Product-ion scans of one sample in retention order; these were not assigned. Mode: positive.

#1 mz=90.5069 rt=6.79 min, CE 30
(44.049 : 100)

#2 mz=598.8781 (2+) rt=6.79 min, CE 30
(133.086 : 81); (133.101 : 14); (135.117 : 15); (137.132 : 17); (149.132 : 13); (161.132 : 12); (177.112 : 21); (263.237 : 19); (307.263 : 100); (308.266 : 21); (543.479 : 13); (873.465 : 73); (874.469 : 24); (917.490 : 26)

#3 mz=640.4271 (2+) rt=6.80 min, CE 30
(133.086 : 54); (137.133 : 4); (155.070 : 13); (175.097 : 4); (177.112 : 13); (264.268 : 6); (282.279 : 7); (289.253 : 5); (300.289 : 8); (307.263 : 100); (308.267 : 14); (309.279 : 4); (621.602 : 5); (622.612 : 25)

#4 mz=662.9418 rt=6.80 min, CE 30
(439.203 : 21); (495.266 : 100); (551.328 : 38); (607.391 : 7)

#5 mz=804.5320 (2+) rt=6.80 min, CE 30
(177.112 : 10); (184.073 : 6); (309.279 : 100); (310.282 : 13); (804.541 : 28)

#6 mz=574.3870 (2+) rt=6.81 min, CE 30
(121.101 : 4); (123.117 : 7); (129.055 : 4); (131.070 : 5); (133.086 : 53); (137.133 : 5); (155.070 : 12); (177.112 : 15); (264.268 : 5); (307.263 : 100); (308.267 : 14)

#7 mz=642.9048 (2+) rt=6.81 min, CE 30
(177.112 : 8); (307.263 : 72); (308.266 : 11); (785.399 : 9); (829.430 : 8); (961.518 : 100); (962.521 : 37); (1003.620 : 12); (1005.544 : 26); (1006.549 : 10); (1047.642 : 16); (1091.669 : 13); (1092.673 : 8); (1135.700 : 10)

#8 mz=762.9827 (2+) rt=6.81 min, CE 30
(184.073 : 81); (309.279 : 100); (310.283 : 18); (437.237 : 9); (481.263 : 10); (495.266 : 21); (551.328 : 33); (552.335 : 9); (607.391 : 21); (1199.662 : 76); (1200.663 : 33); (1243.691 : 32); (1244.703 : 14); (1507.935 : 9)

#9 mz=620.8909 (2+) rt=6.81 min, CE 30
(133.086 : 33); (177.112 : 9); (264.269 : 14); (307.263 : 73); (308.266 : 13); (602.432 : 10); (917.492 : 100); (918.495 : 33); (959.593 : 11); (961.519 : 30); (962.517 : 11); (1003.617 : 13); (1047.643 : 15); (1091.671 : 10)

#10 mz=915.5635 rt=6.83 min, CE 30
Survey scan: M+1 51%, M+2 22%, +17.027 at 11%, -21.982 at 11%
(133.086 : 1); (309.279 : 1); (311.294 : 6); (312.298 : 2); (915.564 : 100)

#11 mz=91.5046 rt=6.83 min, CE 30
(44.200 : 87); (52.851 : 100); (64.374 : 94)

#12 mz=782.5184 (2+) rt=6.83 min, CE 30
(177.112 : 9); (184.073 : 8); (264.269 : 5); (309.279 : 100); (310.283 : 15); (311.294 : 4)

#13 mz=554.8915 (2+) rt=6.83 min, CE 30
(123.117 : 15); (133.086 : 90); (177.112 : 26); (307.263 : 100); (308.266 : 18); (311.294 : 18); (785.413 : 68); (786.418 : 19); (829.439 : 34); (830.440 : 13); (871.538 : 9); (915.564 : 11); (959.598 : 9); (1091.671 : 13)

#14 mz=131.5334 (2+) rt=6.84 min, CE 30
(78.999 : 10); (86.096 : 38); (88.004 : 12); (90.507 : 63); (91.505 : 8); (99.512 : 52); (100.510 : 7); (111.020 : 100); (111.522 : 8); (112.018 : 13); (131.533 : 15)

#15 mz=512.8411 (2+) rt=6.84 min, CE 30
(133.086 : 32); (307.263 : 30); (311.294 : 100); (697.362 : 90); (698.366 : 26); (701.391 : 74); (702.392 : 17); (741.387 : 53); (745.417 : 54); (831.542 : 21); (875.569 : 19); (1003.617 : 52); (1007.649 : 53); (1008.654 : 25)

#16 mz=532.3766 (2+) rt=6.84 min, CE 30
(121.101 : 8); (123.117 : 14); (133.086 : 86); (177.112 : 26); (307.263 : 100); (308.267 : 13); (311.294 : 46); (312.298 : 8); (741.387 : 58); (785.414 : 42); (827.514 : 7); (871.539 : 9); (915.565 : 8); (1047.643 : 18)

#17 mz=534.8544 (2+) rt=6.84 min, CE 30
(133.086 : 16); (307.263 : 39); (311.295 : 29); (741.389 : 25); (745.419 : 100); (746.422 : 26); (789.445 : 59); (790.450 : 16); (831.546 : 11); (875.569 : 13); (919.602 : 11); (1047.644 : 21); (1051.676 : 23); (1052.677 : 13)

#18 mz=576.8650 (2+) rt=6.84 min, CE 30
(123.117 : 11); (133.086 : 37); (177.112 : 11); (307.263 : 87); (308.267 : 18); (352.252 : 10); (829.440 : 100); (830.443 : 33); (873.467 : 44); (874.465 : 15); (915.566 : 13); (959.593 : 15); (1003.613 : 11); (1135.694 : 10)

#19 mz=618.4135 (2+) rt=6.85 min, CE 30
(133.086 : 55); (135.117 : 10); (155.070 : 10); (177.112 : 14); (295.121 : 9); (307.263 : 100); (308.127 : 10); (308.267 : 14); (322.145 : 9); (339.292 : 9); (585.417 : 16); (599.504 : 9); (600.434 : 82); (603.459 : 9)

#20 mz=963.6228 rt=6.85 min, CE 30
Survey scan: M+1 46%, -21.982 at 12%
(107.061 : 1); (107.071 : 5); (963.621 : 100)

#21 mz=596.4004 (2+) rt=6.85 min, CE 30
(129.055 : 4); (131.070 : 6); (133.086 : 54); (155.070 : 11); (177.112 : 16); (199.097 : 4); (245.226 : 5); (289.252 : 5); (307.263 : 100); (308.267 : 15); (309.279 : 5)

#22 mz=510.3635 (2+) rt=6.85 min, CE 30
(109.101 : 24); (123.117 : 13); (131.070 : 10); (133.086 : 100); (177.112 : 30); (245.226 : 8); (307.263 : 75); (308.267 : 10); (311.294 : 52); (312.300 : 8); (697.360 : 52); (741.386 : 41); (871.540 : 11); (1003.619 : 26)

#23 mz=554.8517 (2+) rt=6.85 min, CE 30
(123.117 : 11); (133.086 : 60); (177.112 : 18); (307.263 : 83); (308.267 : 16); (785.414 : 100); (786.417 : 23); (829.440 : 52); (830.447 : 17); (871.540 : 12); (915.565 : 13); (959.593 : 12); (1091.670 : 20); (1092.667 : 9)

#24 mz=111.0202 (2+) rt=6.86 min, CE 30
(69.994 : 7); (78.999 : 39); (83.997 : 14); (88.004 : 19); (90.507 : 100); (91.009 : 5); (91.505 : 8); (99.512 : 50); (100.510 : 5); (111.020 : 65); (115.964 : 11); (131.533 : 5); (133.975 : 6); (138.980 : 7)

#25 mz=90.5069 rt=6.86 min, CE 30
(44.049 : 100)

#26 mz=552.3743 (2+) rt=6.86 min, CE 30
(123.117 : 9); (131.070 : 8); (133.086 : 70); (155.070 : 17); (177.112 : 14); (245.226 : 8); (307.263 : 100); (308.267 : 20); (384.143 : 8); (439.203 : 12); (440.206 : 37); (495.266 : 11); (496.269 : 69); (497.273 : 11)

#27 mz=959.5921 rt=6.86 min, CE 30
(133.086 : 6); (307.263 : 4); (311.294 : 41); (312.298 : 13); (959.591 : 100)

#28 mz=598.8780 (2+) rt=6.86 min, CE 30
(133.086 : 21); (133.101 : 8); (263.237 : 12); (307.263 : 56); (308.267 : 9); (697.359 : 8); (873.466 : 100); (874.469 : 31); (915.570 : 10); (917.492 : 37); (918.494 : 13); (959.588 : 14); (1003.621 : 13); (1047.641 : 11)

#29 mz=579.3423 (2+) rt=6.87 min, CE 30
(133.086 : 11); (177.054 : 1); (177.112 : 3); (307.263 : 7); (309.277 : 2); (311.294 : 23); (312.298 : 10); (313.269 : 3); (579.342 : 100); (833.469 : 10); (834.475 : 4); (877.494 : 4); (1135.696 : 9); (1136.695 : 5)

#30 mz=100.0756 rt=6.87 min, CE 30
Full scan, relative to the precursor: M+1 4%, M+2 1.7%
(59.060 : 4); (100.076 : 100)

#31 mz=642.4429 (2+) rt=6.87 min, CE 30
(135.117 : 5); (155.100 : 5); (177.112 : 25); (221.137 : 6); (289.252 : 6); (307.263 : 100); (308.267 : 16); (309.279 : 14); (351.290 : 5); (578.587 : 6); (623.617 : 9); (624.604 : 7); (627.423 : 8); (961.523 : 8)

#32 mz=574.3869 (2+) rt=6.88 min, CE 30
(121.101 : 4); (123.117 : 7); (125.060 : 5); (131.071 : 6); (133.086 : 54); (135.118 : 5); (155.070 : 14); (173.081 : 5); (177.112 : 14); (199.096 : 5); (245.226 : 4); (307.263 : 100); (308.266 : 15); (309.278 : 5)

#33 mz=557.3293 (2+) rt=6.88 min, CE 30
(133.086 : 12); (177.112 : 3); (307.263 : 10); (311.295 : 22); (312.298 : 12); (557.330 : 100); (789.445 : 16); (790.447 : 6); (833.470 : 7); (834.473 : 2); (875.557 : 2); (919.604 : 2); (1091.670 : 16); (1092.672 : 8)

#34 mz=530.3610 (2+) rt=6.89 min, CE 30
(111.044 : 11); (121.101 : 8); (123.117 : 11); (129.054 : 5); (131.070 : 7); (133.086 : 68); (137.132 : 5); (155.070 : 17); (177.112 : 15); (245.226 : 8); (263.237 : 6); (307.263 : 100); (308.267 : 20); (309.277 : 5)

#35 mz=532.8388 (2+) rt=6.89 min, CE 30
(123.117 : 7); (133.086 : 20); (307.263 : 46); (308.267 : 14); (741.387 : 100); (742.391 : 33); (785.413 : 73); (786.416 : 28); (827.510 : 11); (871.541 : 14); (872.546 : 8); (915.567 : 13); (1047.646 : 26); (1048.646 : 15)

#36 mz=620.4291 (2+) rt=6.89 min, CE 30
(131.071 : 4); (133.086 : 75); (135.117 : 6); (137.132 : 6); (149.133 : 5); (177.112 : 21); (245.229 : 4); (264.269 : 15); (282.280 : 6); (307.263 : 100); (308.267 : 14); (309.277 : 9); (602.458 : 11); (917.496 : 8)

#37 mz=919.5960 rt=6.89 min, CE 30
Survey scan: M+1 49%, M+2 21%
(919.109 : 1); (919.594 : 100); (919.977 : 1); (920.074 : 1)

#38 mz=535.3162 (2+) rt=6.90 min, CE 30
(133.086 : 7); (177.112 : 2); (307.263 : 14); (308.266 : 3); (311.294 : 10); (312.297 : 4); (535.316 : 100); (745.419 : 25); (746.422 : 8); (789.445 : 15); (790.446 : 5); (1047.643 : 32); (1048.646 : 14); (1051.675 : 4)

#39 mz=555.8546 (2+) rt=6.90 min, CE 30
(133.086 : 39); (177.112 : 10); (307.263 : 33); (308.267 : 16); (311.294 : 100); (785.413 : 39); (786.418 : 68); (787.417 : 19); (829.438 : 21); (830.443 : 44); (831.443 : 12); (872.538 : 10); (916.568 : 13); (1092.680 : 18)

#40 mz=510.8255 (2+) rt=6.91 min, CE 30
(109.101 : 18); (123.117 : 10); (133.086 : 48); (177.112 : 16); (307.263 : 62); (308.268 : 11); (697.361 : 93); (698.362 : 22); (741.388 : 100); (742.390 : 26); (827.514 : 17); (871.541 : 19); (1003.618 : 45); (1004.623 : 24)

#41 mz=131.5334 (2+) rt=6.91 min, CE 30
(78.999 : 11); (86.096 : 38); (88.004 : 12); (90.507 : 74); (91.009 : 5); (91.505 : 10); (99.512 : 56); (100.510 : 8); (111.020 : 100); (111.522 : 10); (112.018 : 14); (131.533 : 15)

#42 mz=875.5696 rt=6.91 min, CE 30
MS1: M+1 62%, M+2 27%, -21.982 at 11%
(875.122 : 1); (875.212 : 1); (875.569 : 100); (876.018 : 1)

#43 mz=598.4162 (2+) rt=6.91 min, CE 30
(131.070 : 8); (133.086 : 85); (135.117 : 11); (137.132 : 9); (147.117 : 7); (149.133 : 8); (163.148 : 6); (177.112 : 25); (245.226 : 11); (263.236 : 14); (307.263 : 100); (308.267 : 21); (543.475 : 9); (873.460 : 8)

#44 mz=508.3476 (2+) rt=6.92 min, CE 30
(109.101 : 20); (111.044 : 14); (121.101 : 8); (123.117 : 14); (131.070 : 8); (133.086 : 66); (155.070 : 21); (161.132 : 8); (177.112 : 15); (195.003 : 8); (245.226 : 11); (263.237 : 8); (307.263 : 100); (308.266 : 14)

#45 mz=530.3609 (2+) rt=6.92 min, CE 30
(123.117 : 7); (133.086 : 28); (177.112 : 8); (307.263 : 60); (532.389 : 8); (609.306 : 5); (741.387 : 100); (742.390 : 9); (785.413 : 71); (786.415 : 10); (827.511 : 9); (871.539 : 16); (915.569 : 15); (1047.643 : 29)

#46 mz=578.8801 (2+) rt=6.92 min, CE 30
(133.086 : 21); (307.263 : 47); (311.294 : 22); (313.273 : 9); (701.393 : 9); (833.471 : 100); (834.475 : 31); (875.576 : 8); (877.497 : 39); (878.499 : 12); (919.596 : 11); (963.622 : 11); (1007.647 : 8); (1139.721 : 7)

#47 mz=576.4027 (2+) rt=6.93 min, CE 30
(121.101 : 8); (123.117 : 11); (131.070 : 6); (133.086 : 77); (177.112 : 21); (264.271 : 5); (265.045 : 6); (307.263 : 100); (308.266 : 18); (309.278 : 5); (334.241 : 8); (352.250 : 7); (576.402 : 7); (829.437 : 9)

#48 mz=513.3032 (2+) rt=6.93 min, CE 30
(109.101 : 5); (133.086 : 9); (307.263 : 19); (311.295 : 4); (513.302 : 100); (701.392 : 36); (702.397 : 11); (745.418 : 28); (746.422 : 8); (1003.617 : 50); (1004.619 : 26); (1005.617 : 3); (1007.646 : 9); (1008.649 : 6)

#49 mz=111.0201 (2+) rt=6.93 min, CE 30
(69.994 : 5); (78.999 : 38); (83.997 : 14); (88.004 : 25); (90.507 : 100); (91.009 : 6); (91.505 : 9); (99.512 : 48); (100.510 : 4); (111.020 : 62); (115.964 : 11); (131.533 : 6); (133.975 : 6); (138.980 : 7)

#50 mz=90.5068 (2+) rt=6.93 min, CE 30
(44.049 : 100); (72.081 : 4)

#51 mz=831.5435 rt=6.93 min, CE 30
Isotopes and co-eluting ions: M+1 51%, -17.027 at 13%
(184.073 : 1); (355.069 : 1); (831.542 : 100)

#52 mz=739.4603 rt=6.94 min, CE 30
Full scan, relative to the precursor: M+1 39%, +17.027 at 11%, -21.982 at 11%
(87.044 : 1); (89.060 : 2); (133.086 : 1); (307.263 : 1); (309.279 : 2); (310.282 : 1); (311.294 : 1); (433.233 : 1); (739.458 : 100)

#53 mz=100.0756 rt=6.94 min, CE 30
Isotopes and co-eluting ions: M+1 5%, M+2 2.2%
(59.060 : 4); (100.076 : 100)

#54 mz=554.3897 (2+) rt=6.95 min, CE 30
(121.101 : 8); (123.117 : 9); (131.070 : 8); (133.086 : 100); (134.089 : 5); (135.116 : 7); (137.132 : 6); (175.097 : 5); (177.112 : 29); (245.226 : 7); (307.263 : 99); (308.266 : 21); (309.276 : 6); (785.419 : 5)

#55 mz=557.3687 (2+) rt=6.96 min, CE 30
(133.086 : 15); (307.263 : 41); (308.266 : 8); (311.294 : 10); (789.445 : 100); (790.449 : 36); (791.451 : 8); (833.470 : 49); (834.475 : 20); (875.568 : 9); (919.591 : 9); (963.627 : 8); (1095.696 : 11); (1096.709 : 8)

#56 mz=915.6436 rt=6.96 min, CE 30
(133.086 : 42); (307.263 : 100); (308.267 : 51); (311.294 : 49)

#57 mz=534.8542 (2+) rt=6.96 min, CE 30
(133.086 : 32); (177.112 : 10); (307.263 : 38); (311.294 : 76); (312.298 : 16); (745.419 : 100); (746.422 : 25); (789.445 : 65); (790.448 : 19); (831.541 : 8); (875.571 : 9); (919.604 : 8); (1051.674 : 19); (1052.677 : 8)

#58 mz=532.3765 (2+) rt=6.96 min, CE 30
(121.101 : 8); (123.116 : 11); (131.070 : 7); (133.086 : 94); (135.117 : 6); (137.133 : 5); (149.133 : 5); (177.112 : 27); (221.138 : 7); (245.226 : 9); (307.263 : 100); (308.266 : 17); (741.388 : 9); (785.412 : 5)

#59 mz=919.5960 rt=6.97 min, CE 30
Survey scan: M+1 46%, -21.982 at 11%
(918.575 : 2); (919.106 : 1); (919.594 : 100); (919.977 : 1); (920.073 : 1)

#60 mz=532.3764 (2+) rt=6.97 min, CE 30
(133.086 : 28); (177.112 : 9); (307.263 : 36); (311.294 : 58); (312.297 : 8); (613.338 : 6); (745.419 : 100); (746.422 : 13); (789.445 : 65); (790.446 : 9); (831.547 : 7); (875.570 : 10); (919.594 : 8); (1051.678 : 19)

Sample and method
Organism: Lacticaseibacillus casei
Acquired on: Thermo Orbitrap Exploris 120
Sample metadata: material: bacterial cells; dose: 1.5 mM; treatment: hydrogen peroxide oxidative stress; time: 2 hours; genotype: evolved strain; method: positive ion mode, reversed phase; medium: MRS
Data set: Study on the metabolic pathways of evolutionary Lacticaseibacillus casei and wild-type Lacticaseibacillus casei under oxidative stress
